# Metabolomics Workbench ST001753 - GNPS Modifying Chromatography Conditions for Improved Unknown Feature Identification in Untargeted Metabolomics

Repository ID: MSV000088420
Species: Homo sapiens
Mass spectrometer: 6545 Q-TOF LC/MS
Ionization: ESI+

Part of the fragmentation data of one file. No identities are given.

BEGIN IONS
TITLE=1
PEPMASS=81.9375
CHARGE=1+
40.0308 100
40.0568 6
40.9865 91
53.9369 7
54.0412 85
55.9339 15
67.0429 18
END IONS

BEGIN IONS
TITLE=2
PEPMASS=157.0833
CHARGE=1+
52.9475 100
68.0088 55
69.0691 41
69.9330 34
72.0867 48
72.9867 41
83.9283 93
120.9519 33
129.0721 32
138.9572 32
END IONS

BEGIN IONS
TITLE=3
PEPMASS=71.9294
42.0345 49
44.0499 100
53.0388 4
55.0547 15
55.7755 3
55.9346 29
55.9556 10
56.0501 19
57.0579 46
71.9301 60
END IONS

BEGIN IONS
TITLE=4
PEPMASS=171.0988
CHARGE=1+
70.9421 25
79.9505 100
93.9726 20
94.9738 4
95.9714 24
107.9660 15
124.8962 88
124.9519 89
125.1160 42
END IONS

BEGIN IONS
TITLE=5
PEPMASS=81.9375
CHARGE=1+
40.9878 24
79.9424 100
END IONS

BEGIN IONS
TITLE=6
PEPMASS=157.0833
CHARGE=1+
53.9392 24
56.9428 53
56.9652 22
57.9692 44
72.9863 26
83.9297 83
96.9364 100
98.9546 41
124.9550 24
138.9490 59
END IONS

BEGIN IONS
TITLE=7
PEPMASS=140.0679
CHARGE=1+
51.9391 14
53.9397 14
54.9467 86
57.9352 25
83.9284 22
95.9735 21
96.0780 100
121.9536 24
122.9474 14
140.0707 13
END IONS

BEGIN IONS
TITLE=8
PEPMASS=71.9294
42.0341 85
44.0497 36
55.0198 7
55.0546 100
55.9341 63
55.9584 10
57.0585 23
71.9287 87
END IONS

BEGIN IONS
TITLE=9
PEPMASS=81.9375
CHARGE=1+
53.9381 100
67.1315 13
END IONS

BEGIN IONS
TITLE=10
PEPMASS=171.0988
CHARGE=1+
50.9542 42
53.9392 7
55.0556 14
73.0293 100
82.9401 45
93.9726 25
94.9737 47
124.8950 94
142.8949 55
153.0419 17
END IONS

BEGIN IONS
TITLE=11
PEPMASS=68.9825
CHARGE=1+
40.9889 16
41.0038 82
41.0379 29
42.0347 100
42.0583 6
42.2905 7
45.8236 2
65.9631 29
END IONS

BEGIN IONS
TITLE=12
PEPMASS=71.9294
42.0337 84
43.0178 21
44.0148 9
44.0491 100
55.0542 81
55.9345 43
55.9561 37
57.0556 13
70.0638 21
71.9304 98
END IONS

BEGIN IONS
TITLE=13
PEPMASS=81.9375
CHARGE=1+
40.9869 2
66.0416 21
67.0428 95
67.9489 56
79.0535 100
END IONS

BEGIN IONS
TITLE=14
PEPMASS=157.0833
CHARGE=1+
43.0193 44
52.9485 71
67.9351 41
71.9272 27
72.9860 73
83.9308 58
96.9391 100
115.9501 28
116.9748 34
138.9488 47
END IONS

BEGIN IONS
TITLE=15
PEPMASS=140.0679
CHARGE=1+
51.9392 21
52.9990 29
54.9475 100
54.9846 14
67.9321 9
79.9493 13
83.9341 25
84.0793 16
96.0776 75
98.9597 10
END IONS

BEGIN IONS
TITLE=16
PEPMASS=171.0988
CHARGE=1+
53.9483 32
55.0557 46
72.9369 79
80.9502 67
84.9592 20
93.9715 81
96.9374 32
97.9402 100
110.9677 34
138.9667 40
END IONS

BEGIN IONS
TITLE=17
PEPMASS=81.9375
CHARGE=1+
40.9871 100
END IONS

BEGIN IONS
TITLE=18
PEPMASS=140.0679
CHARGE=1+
54.9469 100
66.9362 22
68.9421 23
83.9326 68
95.9724 14
96.0778 53
98.9373 13
98.9599 18
112.0520 19
121.9499 20
END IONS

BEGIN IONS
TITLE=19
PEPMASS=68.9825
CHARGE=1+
40.5958 5
40.9874 24
41.0386 100
53.9402 25
END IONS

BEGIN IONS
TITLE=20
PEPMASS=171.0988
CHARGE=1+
52.9478 44
53.9458 31
55.0190 25
56.9640 40
94.9742 53
96.9355 12
130.0281 100
130.0719 4
139.8801 34
140.1597 18
END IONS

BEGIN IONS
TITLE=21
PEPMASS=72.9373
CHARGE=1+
41.0273 2
44.9920 4
45.0340 14
55.9347 61
72.9373 100
END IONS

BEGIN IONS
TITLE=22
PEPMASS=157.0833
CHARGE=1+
52.9480 51
56.9422 96
74.9331 43
83.0326 62
83.9296 74
96.9362 85
111.1012 100
124.9536 70
138.9139 37
138.9525 51
END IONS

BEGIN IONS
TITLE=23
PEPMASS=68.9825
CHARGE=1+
42.0346 100
42.0578 3
END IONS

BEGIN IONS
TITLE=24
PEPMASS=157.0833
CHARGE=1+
52.9472 15
55.0191 10
56.9419 10
88.9819 25
96.9371 100
97.9371 29
97.9651 3
100.9711 15
120.9516 6
138.9538 44
END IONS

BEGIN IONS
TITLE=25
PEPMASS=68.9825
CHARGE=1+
41.0253 48
42.0338 100
42.0577 4
68.9817 5
END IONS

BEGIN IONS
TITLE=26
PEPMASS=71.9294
42.0335 27
44.0499 67
55.0551 42
55.9352 100
55.9562 21
56.0499 96
56.2702 12
57.0578 73
70.2121 6
71.9294 70
END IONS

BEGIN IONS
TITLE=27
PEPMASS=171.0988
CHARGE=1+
52.9403 47
72.0427 82
77.0358 66
84.9371 66
93.9668 96
94.9730 100
96.9361 74
97.9392 25
98.9600 68
115.0528 60
END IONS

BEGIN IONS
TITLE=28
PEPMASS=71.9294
42.0339 43
44.0133 6
44.0500 100
55.0533 26
55.9349 61
55.9569 13
56.0490 33
57.0576 48
71.9294 50
END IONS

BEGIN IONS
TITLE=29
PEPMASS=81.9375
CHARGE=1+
40.9870 35
77.0377 100
81.9363 64
END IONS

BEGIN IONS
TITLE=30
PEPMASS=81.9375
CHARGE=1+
40.9869 100
41.0387 40
49.9454 96
END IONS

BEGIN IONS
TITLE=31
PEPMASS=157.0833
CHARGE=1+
51.9407 63
52.9481 54
72.9867 100
83.9363 32
92.9651 42
96.9360 20
97.0381 26
97.9345 19
115.0879 26
138.9509 20
END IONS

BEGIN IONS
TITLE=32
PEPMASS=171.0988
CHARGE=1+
51.9392 20
70.9556 21
89.0396 5
92.9676 28
93.9634 8
94.9736 16
97.9369 100
122.9572 25
136.9044 31
END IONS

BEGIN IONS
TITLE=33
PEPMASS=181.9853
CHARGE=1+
55.0533 6
120.9533 15
122.9487 100
140.9588 81
END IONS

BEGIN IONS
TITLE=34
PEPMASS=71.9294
42.0335 42
44.0500 59
55.0540 25
55.9346 50
55.9570 18
55.9788 2
56.0486 6
57.0580 17
70.0661 9
71.9295 100
END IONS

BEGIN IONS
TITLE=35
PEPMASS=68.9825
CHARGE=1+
40.9888 96
41.0257 100
41.0491 4
42.0347 92
52.9408 64
65.9657 27
END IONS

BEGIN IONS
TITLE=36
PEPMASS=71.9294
42.0345 32
44.0505 39
53.0378 25
55.0543 31
55.9345 10
55.9580 20
56.0498 19
57.0571 18
70.0634 23
71.9309 100
END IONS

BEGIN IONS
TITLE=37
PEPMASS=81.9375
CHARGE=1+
40.9873 11
54.0347 100
54.0606 3
80.0555 22
END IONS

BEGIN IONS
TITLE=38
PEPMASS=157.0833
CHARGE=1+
52.9487 26
56.9418 34
56.9648 24
83.9302 44
83.9422 100
94.9661 18
96.9362 58
101.0367 23
112.9664 18
138.9486 42
END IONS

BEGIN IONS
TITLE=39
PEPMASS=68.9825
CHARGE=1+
40.9883 68
41.0382 100
66.0785 26
END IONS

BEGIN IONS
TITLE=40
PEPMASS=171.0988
53.9472 60
58.9597 27
83.9322 38
93.9760 27
96.9362 100
97.9358 53
98.9355 92
124.8962 73
137.9628 41
142.9037 98
END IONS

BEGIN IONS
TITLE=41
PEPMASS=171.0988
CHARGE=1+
52.9466 82
55.0053 92
56.9416 77
93.9739 100
94.9746 42
96.9362 92
96.9590 7
97.9373 74
124.8930 33
124.9398 73
END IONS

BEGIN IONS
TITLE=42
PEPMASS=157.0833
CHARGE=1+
41.0385 41
67.0033 32
67.9346 61
72.9851 24
82.0661 38
83.9301 100
96.9375 64
111.0117 40
120.9540 58
140.9045 31
END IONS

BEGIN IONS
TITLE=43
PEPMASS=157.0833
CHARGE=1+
52.9474 100
62.9283 15
72.9869 43
83.9290 86
94.9461 24
112.1155 36
120.9546 58
124.9519 33
127.0516 45
138.9639 18
END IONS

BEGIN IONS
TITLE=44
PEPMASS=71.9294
42.0344 80
43.0405 12
44.0503 100
53.0390 5
55.0547 45
55.9345 61
55.9579 13
56.0484 15
57.0571 83
71.9282 79
END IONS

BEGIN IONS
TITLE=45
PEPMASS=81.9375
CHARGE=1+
40.9871 39
79.0529 85
81.9374 100
END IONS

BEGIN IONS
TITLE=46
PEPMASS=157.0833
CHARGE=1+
52.9483 80
68.9324 13
70.9425 24
72.9862 13
83.9302 30
84.9440 27
87.9440 35
96.9372 53
138.9494 100
154.0768 26
END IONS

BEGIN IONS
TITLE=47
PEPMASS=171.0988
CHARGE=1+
67.0547 48
68.9680 47
84.9379 98
94.9732 38
96.9364 46
97.9361 44
98.9380 31
112.8961 40
124.8944 100
171.0976 84
END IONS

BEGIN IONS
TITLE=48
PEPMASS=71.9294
41.8706 4
42.0340 61
44.0504 100
44.0831 4
55.0545 29
55.2908 3
55.9345 14
55.9573 32
57.0563 47
71.9298 16
END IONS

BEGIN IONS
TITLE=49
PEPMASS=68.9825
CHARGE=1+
41.0385 30
42.0338 100
51.9851 19
53.9407 9
68.9787 43
END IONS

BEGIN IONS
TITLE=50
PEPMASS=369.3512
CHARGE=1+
57.0703 21
69.0700 26
95.0843 39
97.1008 54
105.0675 27
109.1008 63
133.1013 23
135.1167 46
259.2383 31
369.3480 100
END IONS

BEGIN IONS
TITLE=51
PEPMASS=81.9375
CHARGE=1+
40.9872 36
42.0336 33
53.0384 5
54.0395 37
55.0549 81
55.0843 3
67.0419 100
67.0776 3
END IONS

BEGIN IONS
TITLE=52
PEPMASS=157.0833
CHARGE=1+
52.9481 22
72.9881 3
83.9296 7
84.9341 16
96.9351 5
138.9511 100
138.9980 2
END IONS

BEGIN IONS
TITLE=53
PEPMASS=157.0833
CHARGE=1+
52.9485 100
53.9477 59
56.9662 24
71.9515 24
72.9868 59
92.9679 32
96.9365 62
100.9546 35
116.9780 26
157.0820 26
END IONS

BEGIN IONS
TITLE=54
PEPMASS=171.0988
52.9495 18
57.9336 31
72.9348 39
79.0557 53
93.9758 25
96.9352 22
97.9378 100
137.9590 33
140.9598 23
156.0852 22
END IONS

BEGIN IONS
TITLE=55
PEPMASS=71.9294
42.0347 100
43.0407 12
43.9511 35
44.0505 66
44.4151 6
55.9343 22
55.9567 53
56.0512 10
57.0576 41
71.9295 71
END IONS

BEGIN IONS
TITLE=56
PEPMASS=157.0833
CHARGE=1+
43.0174 15
52.9486 78
57.0351 40
67.9363 21
68.9353 40
70.0626 22
72.9838 19
83.9294 58
96.9387 100
157.0867 30
END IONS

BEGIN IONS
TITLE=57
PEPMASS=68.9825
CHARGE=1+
40.4948 100
40.5183 6
40.9873 30
42.0332 47
43.0056 26
65.9631 12
68.9823 5
END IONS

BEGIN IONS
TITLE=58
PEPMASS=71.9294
40.1963 6
42.0345 17
43.9529 27
44.0498 38
55.0552 11
55.9342 100
55.9585 21
56.0503 51
57.0577 83
71.9303 47
END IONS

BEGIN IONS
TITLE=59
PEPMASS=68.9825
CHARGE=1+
40.0181 90
40.4940 86
41.0394 100
49.9888 61
52.9406 96
55.9339 78
65.9626 57
END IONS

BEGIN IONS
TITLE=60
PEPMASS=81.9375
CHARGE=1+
40.9871 100
41.0133 3
67.9519 81
67.9827 4
81.9352 9
END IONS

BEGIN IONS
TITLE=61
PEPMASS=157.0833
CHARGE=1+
44.0503 74
52.9476 61
71.9519 64
72.9859 47
83.9295 78
96.9364 100
96.9726 56
116.9740 52
138.9515 54
139.9115 74
END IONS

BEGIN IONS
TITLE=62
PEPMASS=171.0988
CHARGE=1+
52.9478 10
53.9475 23
72.9389 39
79.9521 41
93.9672 30
94.9780 70
96.9255 24
97.9387 100
127.1493 6
139.8879 9
END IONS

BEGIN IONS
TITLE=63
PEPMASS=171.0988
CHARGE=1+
79.9505 31
93.9725 14
97.9386 100
98.9368 31
98.9600 20
109.0518 55
124.8919 27
124.9183 62
126.9200 26
139.8881 41
END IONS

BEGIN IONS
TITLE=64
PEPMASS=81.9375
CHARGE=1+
55.0173 100
67.0407 88
80.0586 75
END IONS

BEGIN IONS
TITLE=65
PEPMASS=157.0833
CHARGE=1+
52.9478 27
72.9366 39
72.9850 48
83.9282 49
96.9369 44
112.0503 20
116.9722 21
120.9528 18
138.9522 100
142.0757 28
END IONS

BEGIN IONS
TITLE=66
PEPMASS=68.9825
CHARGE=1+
42.0331 21
42.3220 3
49.9878 100
55.9315 11
END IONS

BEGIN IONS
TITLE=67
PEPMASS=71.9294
42.0347 33
44.0497 51
55.0558 11
55.9341 36
55.9574 10
56.0497 40
57.0580 100
57.0880 3
71.9298 59
END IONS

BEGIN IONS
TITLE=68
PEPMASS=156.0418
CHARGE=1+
52.9380 14
56.9417 56
68.9346 51
70.9416 100
86.0928 32
112.0518 49
120.9505 23
123.8917 33
124.0081 85
126.0576 13
END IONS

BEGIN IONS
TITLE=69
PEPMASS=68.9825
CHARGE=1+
41.0381 100
42.0350 33
65.9651 55
END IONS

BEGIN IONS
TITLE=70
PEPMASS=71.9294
42.0343 44
43.9513 33
44.0494 32
53.0382 8
53.6767 21
55.0542 63
55.9560 12
56.0503 86
57.0568 100
71.9290 75
END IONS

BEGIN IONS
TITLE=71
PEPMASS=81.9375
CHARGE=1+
43.9144 22
53.9379 100
END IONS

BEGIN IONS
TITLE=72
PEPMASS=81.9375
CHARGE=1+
40.9867 44
50.9880 61
53.0362 71
55.9346 100
80.0575 20
END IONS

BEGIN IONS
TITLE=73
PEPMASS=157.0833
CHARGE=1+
51.9398 100
52.9468 60
83.9288 23
88.9820 57
96.9362 84
97.9370 37
100.9330 31
129.0725 36
138.9538 37
142.0786 57
END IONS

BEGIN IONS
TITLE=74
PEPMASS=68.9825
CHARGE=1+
41.0379 30
41.5697 7
42.0342 100
42.0644 3
54.9371 11
59.0798 2
65.9644 21
END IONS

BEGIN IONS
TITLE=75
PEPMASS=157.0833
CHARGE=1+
52.9486 70
67.0522 26
69.0204 54
83.9281 26
86.0667 30
96.9367 100
98.9393 37
119.0853 50
120.9533 57
138.9584 66
END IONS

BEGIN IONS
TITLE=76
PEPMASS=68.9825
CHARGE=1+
40.4945 97
40.5182 2
40.9880 100
41.0395 33
42.0331 24
62.4845 11
65.9659 10
END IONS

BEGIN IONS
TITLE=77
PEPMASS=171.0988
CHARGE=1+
79.9505 35
94.9786 22
95.9734 25
96.9371 66
97.9390 100
124.8938 26
126.8751 10
128.9075 35
137.9620 24
141.0631 43
END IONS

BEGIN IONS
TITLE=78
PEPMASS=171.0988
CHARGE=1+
52.9396 27
53.9469 31
55.0541 38
71.9394 93
93.9740 79
93.9985 10
96.9364 100
97.9365 43
124.8930 51
126.8759 86
END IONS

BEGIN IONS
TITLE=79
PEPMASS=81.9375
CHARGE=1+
53.2282 53
54.0154 87
54.9475 100
END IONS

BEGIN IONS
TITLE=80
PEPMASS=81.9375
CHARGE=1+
40.9880 60
41.0387 81
49.9873 79
50.0087 7
50.0247 2
62.9694 54
67.0432 58
67.9524 100
67.9915 4
81.9357 54
END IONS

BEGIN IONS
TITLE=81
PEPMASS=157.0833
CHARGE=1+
43.0550 11
45.0331 22
52.9486 100
56.9406 19
56.9640 16
83.9303 23
96.9341 14
111.9529 21
126.9608 12
138.9431 15
END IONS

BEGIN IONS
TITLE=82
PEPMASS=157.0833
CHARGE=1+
52.9482 68
67.9326 35
72.9873 72
74.9338 24
84.9373 28
93.9671 48
94.9452 24
95.9726 44
96.9366 90
138.9506 100
END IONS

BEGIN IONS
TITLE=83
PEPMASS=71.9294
42.0336 21
43.9512 17
44.0498 100
55.0543 54
55.9339 14
55.9571 28
56.0502 23
57.0586 46
70.0643 19
71.9293 58
END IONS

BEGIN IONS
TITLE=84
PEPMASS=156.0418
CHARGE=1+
55.9340 13
68.9762 13
70.9574 17
78.9489 40
96.9380 100
112.0511 30
120.9540 45
END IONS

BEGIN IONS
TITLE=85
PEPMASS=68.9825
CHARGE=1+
41.0390 100
42.0345 49
42.2661 5
55.9349 27
END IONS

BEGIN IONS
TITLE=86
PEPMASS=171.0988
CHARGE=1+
52.9480 80
93.0695 93
93.1148 3
93.9731 24
94.9749 100
95.1053 5
98.9334 18
98.9588 8
124.9714 33
171.0976 31
END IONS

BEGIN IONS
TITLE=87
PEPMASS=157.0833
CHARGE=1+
51.9402 42
67.9338 39
70.9399 43
83.9287 86
83.9370 75
96.9367 100
111.0098 36
112.0154 37
116.9756 54
138.9609 71
END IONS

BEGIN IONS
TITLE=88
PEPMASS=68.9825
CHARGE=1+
41.0379 6
42.0340 100
55.9345 72
65.9634 83
65.9825 11
END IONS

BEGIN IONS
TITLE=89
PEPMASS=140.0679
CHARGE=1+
42.0345 12
51.9412 8
54.9470 39
57.9348 6
83.9291 49
84.0419 3
95.9729 15
96.0780 100
121.9523 15
END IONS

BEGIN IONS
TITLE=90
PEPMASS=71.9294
42.0336 65
44.0502 100
53.0403 40
55.0560 17
55.9345 14
57.0558 40
57.3551 5
70.0655 89
71.9290 98
END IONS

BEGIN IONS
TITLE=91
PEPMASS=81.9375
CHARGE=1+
53.9391 14
55.0534 16
55.9344 31
67.0413 100
80.0488 42
END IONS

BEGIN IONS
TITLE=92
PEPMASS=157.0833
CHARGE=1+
43.0545 81
52.9482 100
83.9293 70
84.9384 55
87.9433 63
94.9610 54
96.9379 64
96.9577 43
116.9755 16
138.9450 62
END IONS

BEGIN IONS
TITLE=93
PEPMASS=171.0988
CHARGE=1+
84.9604 16
93.9733 100
94.9752 37
96.9357 25
124.8898 3
END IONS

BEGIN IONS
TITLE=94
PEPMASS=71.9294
42.0334 16
44.0498 100
44.3178 4
55.0543 23
55.0690 16
55.9344 31
55.9560 19
57.0578 69
71.9287 85
END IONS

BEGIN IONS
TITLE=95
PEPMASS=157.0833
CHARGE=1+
51.9401 25
52.9479 43
56.9404 24
58.0658 24
65.9433 70
83.9283 100
96.9362 81
124.9557 20
128.0614 53
157.0817 26
END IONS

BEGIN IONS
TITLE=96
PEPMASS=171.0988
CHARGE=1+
52.9393 60
53.9486 60
67.9315 15
67.9633 80
92.9407 30
93.9732 69
96.9350 88
97.9374 86
98.9363 100
124.9402 35
END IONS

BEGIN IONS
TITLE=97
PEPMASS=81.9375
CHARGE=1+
41.0271 100
41.0534 5
55.0538 5
64.9750 15
67.0459 10
END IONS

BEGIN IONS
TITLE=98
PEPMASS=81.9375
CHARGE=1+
40.9873 100
41.0133 3
42.9852 20
54.0342 63
55.0552 41
67.0418 9
END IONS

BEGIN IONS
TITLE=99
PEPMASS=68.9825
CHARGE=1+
40.9879 100
42.0336 39
52.9401 21
68.9846 9
END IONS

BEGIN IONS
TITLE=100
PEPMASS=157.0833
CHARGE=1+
52.9489 36
56.9648 46
72.9850 38
78.9841 43
83.0673 41
83.9298 69
83.9408 62
96.9372 100
120.9509 53
138.9510 66
END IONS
